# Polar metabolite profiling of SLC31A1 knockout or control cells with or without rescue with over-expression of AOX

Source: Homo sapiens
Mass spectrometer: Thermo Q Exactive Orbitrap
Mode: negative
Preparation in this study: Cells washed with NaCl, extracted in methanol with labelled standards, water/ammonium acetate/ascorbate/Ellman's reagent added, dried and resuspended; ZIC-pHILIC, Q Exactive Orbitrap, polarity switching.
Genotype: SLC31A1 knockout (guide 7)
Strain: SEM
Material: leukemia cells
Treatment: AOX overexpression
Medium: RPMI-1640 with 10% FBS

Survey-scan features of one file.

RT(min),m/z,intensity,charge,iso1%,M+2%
2.67,262.975,7.7e4,-,-,-
2.67,297.026,7.6e4,-,-,-
2.67,132.987,7.5e4,-,-,-
2.67,173.119,7.0e4,-,-,-
2.70,194.011,1.3e6,-,-,-
2.70,224.978,6.3e5,-,-,-
2.70,397.948,2.9e5,-,-,-
2.70,449.970,2.4e5,-,-,-
2.70,190.055,2.1e5,-,-,-
2.70,425.996,1.5e5,1,17,-
2.70,123.056,1.4e5,-,-,-
2.70,163.985,1.1e5,-,-,-
2.70,116.014,1.1e5,-,-,-
2.70,415.008,1.0e5,-,-,-
2.70,886.559,9.2e4,-,-,-
2.70,209.003,9.0e4,-,-,-
2.70,132.930,8.9e4,-,-,-
2.70,88.988,8.8e4,-,-,-
2.70,74.991,8.1e4,-,-,-
2.70,159.066,7.7e4,-,-,-
2.70,140.035,7.4e4,-,-,-
2.72,353.050,2.2e5,1,23,-
2.72,199.983,2.1e5,-,-,-
2.72,454.969,1.8e5,-,-,-
2.72,335.018,1.7e5,-,-,-
2.72,347.035,1.2e5,-,-,-
2.72,130.017,1.2e5,-,-,-
2.72,847.007,1.1e5,-,-,-
2.72,112.999,1.0e5,-,-,-
2.72,157.051,9.2e4,-,-,-
2.72,351.979,8.2e4,-,-,-
2.72,106.996,8.0e4,-,-,-
2.72,792.546,7.8e4,-,-,-
2.72,133.041,7.4e4,-,-,-
2.74,424.992,6.4e5,-,-,-
2.74,647.992,5.0e5,-,-,-
2.74,533.992,2.1e5,-,-,-
2.75,490.882,3.9e5,-,-,-
2.75,112.988,1.6e5,-,-,-
2.75,349.009,1.4e5,-,-,-
2.75,492.877,1.2e5,-,-,-
2.75,649.989,9.8e4,1,37,-
2.75,121.999,9.6e4,-,-,-
2.75,178.051,9.3e4,-,-,-
2.75,276.988,9.0e4,-,-,-
2.75,122.033,7.7e4,-,-,-
2.75,399.058,7.4e4,-,-,-
2.75,309.172,7.0e4,-,-,-
2.75,125.025,6.9e4,-,-,-
2.77,333.014,9.6e5,-,-,-
2.77,101.061,5.9e5,-,-,-
2.77,407.002,2.1e5,-,-,-
2.77,148.945,1.5e5,-,-,-
2.77,847.598,1.3e5,-,-,-
2.77,668.970,1.1e5,-,-,-
2.77,194.006,8.6e4,-,-,-
2.77,482.255,8.2e4,-,-,-
2.80,121.030,1.1e6,-,-,-
2.80,126.968,5.0e5,-,-,-
2.80,130.931,1.7e5,-,-,-
2.80,178.927,1.7e5,-,-,-
2.80,408.981,9.5e4,1,18,-
2.80,171.067,8.8e4,-,-,-
2.80,548.966,8.5e4,-,-,-
2.80,297.047,8.5e4,-,-,-
2.80,222.015,8.5e4,-,-,-
2.80,148.982,7.7e4,-,-,-
2.80,722.518,7.1e4,-,-,-
2.80,822.585,7.0e4,-,-,-
2.83,113.024,4.9e5,-,-,-
2.83,334.018,1.6e5,-,-,-
2.83,192.067,9.2e4,-,-,-
2.83,491.884,9.0e4,-,-,-
2.83,187.098,8.1e4,-,-,-
2.83,287.041,7.4e4,-,-,-
2.83,73.030,7.0e4,-,-,-
2.85,366.971,2.9e5,-,-,-
2.85,178.999,3.5e5,-,-,-
2.85,120.995,1.2e5,-,-,-
2.85,222.972,1.1e5,-,-,-
2.85,100.040,1.0e5,-,-,-
2.85,99.045,9.4e4,-,-,-
2.85,223.025,8.7e4,-,-,-
2.85,209.003,7.5e4,-,-,-
2.88,178.984,5.0e5,-,-,-
2.88,148.988,4.1e5,-,-,-
2.88,151.998,2.8e5,-,-,-
2.88,547.963,2.6e5,-,-,-
2.88,149.991,2.0e5,-,-,-
2.88,153.992,1.6e5,-,-,-
2.88,149.042,1.5e5,-,-,-
2.88,480.892,1.3e5,1,19,12
2.88,130.017,1.0e5,-,-,-
2.88,275.987,9.5e4,-,-,-
2.88,96.009,9.3e4,-,-,-
2.88,248.080,9.0e4,-,-,-
2.88,111.020,8.8e4,-,-,-
2.88,121.998,8.3e4,-,-,-
2.90,290.979,2.6e5,-,-,-
2.90,122.003,7.9e5,-,-,-
2.90,321.966,1.3e5,-,-,-
2.90,185.112,1.0e5,-,-,-
2.90,141.020,9.2e4,-,-,-
2.90,440.955,8.8e4,-,-,-
2.90,186.114,8.5e4,-,-,-
2.90,159.066,8.2e4,-,-,-
2.93,411.964,4.8e5,-,-,-
2.93,148.945,1.6e5,-,-,-
2.93,213.041,1.3e5,-,-,-
2.93,297.154,9.3e4,-,-,-
2.93,204.981,9.2e4,-,-,-
2.93,116.014,8.8e4,-,-,-
2.93,157.051,7.8e4,-,-,-
2.93,261.981,6.8e4,-,-,-
2.95,257.030,3.9e5,-,-,-
2.95,319.970,9.2e5,-,-,-
2.95,167.994,8.3e5,-,-,-
2.95,166.999,4.4e5,-,-,-
2.95,179.992,3.8e5,-,-,-
2.95,412.956,3.1e5,-,-,-
2.95,378.988,2.3e5,-,-,-
2.95,145.051,1.6e5,-,-,-
2.95,153.031,8.9e4,-,-,-
2.95,88.988,7.4e4,-,-,-
2.95,400.949,7.3e4,-,-,-
2.97,461.908,4.2e5,-,-,-
2.98,124.991,1.1e6,-,-,-
2.98,151.005,4.6e5,-,-,-
2.98,85.030,2.8e5,-,-,-
2.98,276.981,1.2e5,-,-,-
2.98,672.910,1.2e5,1,42,-
2.98,99.045,1.1e5,-,-,-
2.98,117.056,1.1e5,-,-,-
2.98,177.997,9.5e4,-,-,-
2.98,887.864,9.3e4,-,-,-
2.98,279.045,8.3e4,-,-,-
2.98,258.034,8.1e4,-,-,-
2.98,413.030,7.7e4,-,-,-
3.00,171.013,1.5e5,-,-,-
3.00,320.973,1.4e5,-,-,-
3.00,94.996,1.4e5,-,-,-
3.00,333.092,6.8e4,-,-,-
3.03,76.970,3.5e5,-,-,-
3.03,153.988,2.2e5,-,-,-
3.03,125.997,1.2e5,-,-,-
3.03,129.031,8.1e4,-,-,-
3.05,426.891,4.3e5,-,-,-
3.05,552.935,1.7e5,-,-,-
3.05,398.002,1.1e5,-,-,-
3.05,136.994,1.2e6,-,-,-
3.05,426.962,5.2e5,-,-,-
3.05,149.000,3.4e5,-,-,-
3.05,886.860,2.8e5,-,-,-
3.05,162.993,2.3e5,-,-,-
3.05,414.920,1.9e5,-,-,-
3.05,215.056,1.3e5,-,-,-
3.05,263.955,1.1e5,-,-,-
3.05,131.035,1.0e5,-,-,-
3.05,126.996,9.2e4,-,-,-
3.07,426.985,3.5e5,-,-,-
3.07,427.016,1.7e5,-,-,-
3.08,152.972,1.1e6,-,-,-
3.08,135.030,1.1e6,-,-,-
3.08,89.024,1.1e6,-,-,-
3.08,274.984,1.0e6,-,-,-
3.08,151.964,8.7e5,-,-,-
3.08,117.019,8.0e5,-,-,-
3.08,122.995,6.2e5,-,-,-
3.08,184.952,3.3e5,-,-,-
3.08,169.015,3.2e5,-,-,-
3.08,448.921,2.8e5,1,17,-
3.08,392.987,2.7e5,-,-,-
3.08,71.014,2.5e5,-,-,-
3.08,124.003,2.1e5,-,-,-
3.08,106.996,2.1e5,-,-,-
3.08,877.873,2.0e5,-,-,-
3.08,149.043,1.6e5,-,-,-
3.08,141.020,1.4e5,-,-,-
3.08,404.930,1.2e5,-,-,-
3.08,224.986,1.0e5,-,-,-
3.08,187.964,8.6e4,-,-,-
3.10,426.914,6.7e5,-,-,-
3.10,855.891,5.0e5,-,-,-
3.10,123.999,4.5e5,-,-,-
3.10,133.995,3.7e5,-,-,-
3.10,153.988,3.5e5,-,-,-
3.10,168.966,3.5e5,-,-,-
3.10,426.899,2.9e5,-,-,-
3.10,152.983,2.7e5,-,-,-
3.10,157.962,1.9e5,-,-,-
3.10,151.001,1.5e5,-,-,-
3.10,857.887,1.4e5,-,-,-
3.10,325.020,9.1e4,-,-,-
3.12,396.999,7.0e5,-,-,-
3.12,427.880,1.1e5,-,-,-
3.13,854.889,1.4e6,-,-,-
3.13,856.887,5.2e5,-,-,-
3.13,876.869,3.9e5,-,-,-
3.13,94.996,3.8e5,-,-,-
3.13,167.959,2.0e5,-,-,-
